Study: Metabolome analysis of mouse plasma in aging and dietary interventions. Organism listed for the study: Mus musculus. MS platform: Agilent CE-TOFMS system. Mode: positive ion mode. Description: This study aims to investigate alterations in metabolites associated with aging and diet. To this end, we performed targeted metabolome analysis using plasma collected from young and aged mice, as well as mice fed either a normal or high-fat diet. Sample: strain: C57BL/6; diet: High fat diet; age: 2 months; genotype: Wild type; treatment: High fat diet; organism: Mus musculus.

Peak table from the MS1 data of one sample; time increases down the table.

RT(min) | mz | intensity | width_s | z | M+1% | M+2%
43.63 | 68.017 | 3.8e3 | 6 | - | - | -
43.64 | 66.160 | 1.3e4 | 20 | - | - | -
43.64 | 107.073 | 3.4e3 | 7 | - | - | -
43.64 | 67.204 | 3.2e3 | 11 | - | - | -
43.65 | 66.545 | 5.1e3 | 6 | - | - | -
43.66 | 66.029 | 9.2e3 | 7 | - | - | -
43.66 | 66.973 | 3.2e3 | 5 | - | - | -
43.66 | 83.149 | 2.6e3 | 11 | - | - | -
43.68 | 425.220 | 7.1e3 | 7 | 1 | 29 | -
43.68 | 297.246 | 2.6e3 | 5 | - | - | -
43.69 | 87.081 | 2.7e3 | 11 | - | - | -
43.71 | 162.995 | 4.9e3 | 36 | - | - | -
43.71 | 68.021 | 4.2e3 | 24 | - | - | -
43.73 | 65.977 | 9.3e3 | 5 | - | - | -
43.73 | 425.213 | 6.7e3 | 17 | - | - | -
43.74 | 66.181 | 1.3e4 | 9 | - | - | -
43.75 | 68.078 | 2.8e3 | 6 | - | - | -
43.76 | 67.219 | 3.0e3 | 5 | - | - | -
43.78 | 83.150 | 2.7e3 | 5 | - | - | -
43.79 | 66.230 | 8.4e3 | 16 | - | - | -
43.83 | 67.162 | 4.0e3 | 6 | - | - | -
43.83 | 107.072 | 3.5e3 | 5 | - | - | -
43.84 | 107.069 | 4.1e3 | 5 | - | - | -
43.85 | 64.976 | 2.7e3 | 6 | - | - | -
43.86 | 65.996 | 9.1e3 | 9 | - | - | -
43.87 | 66.484 | 5.4e3 | 5 | - | - | -
43.89 | 66.180 | 1.3e4 | 3 | - | - | -
43.89 | 66.029 | 8.6e3 | 5 | - | - | -
43.89 | 182.033 | 3.1e3 | 22 | - | - | -
43.91 | 116.996 | 5.2e3 | 5 | - | - | -
43.91 | 107.073 | 3.6e3 | 12 | - | - | -
43.91 | 135.023 | 3.2e3 | 3 | - | - | -
43.92 | 311.254 | 5.1e3 | 59 | - | - | -
43.93 | 68.071 | 2.6e3 | 4 | - | - | -
43.97 | 377.330 | 3.2e3 | 31 | - | - | -
43.98 | 66.785 | 3.8e3 | 10 | - | - | -
43.98 | 297.239 | 2.9e3 | 27 | - | - | -
43.98 | 67.418 | 2.6e3 | 7 | - | - | -
44.01 | 162.990 | 4.2e3 | 5 | - | - | -
44.02 | 377.323 | 3.1e3 | 5 | - | - | -
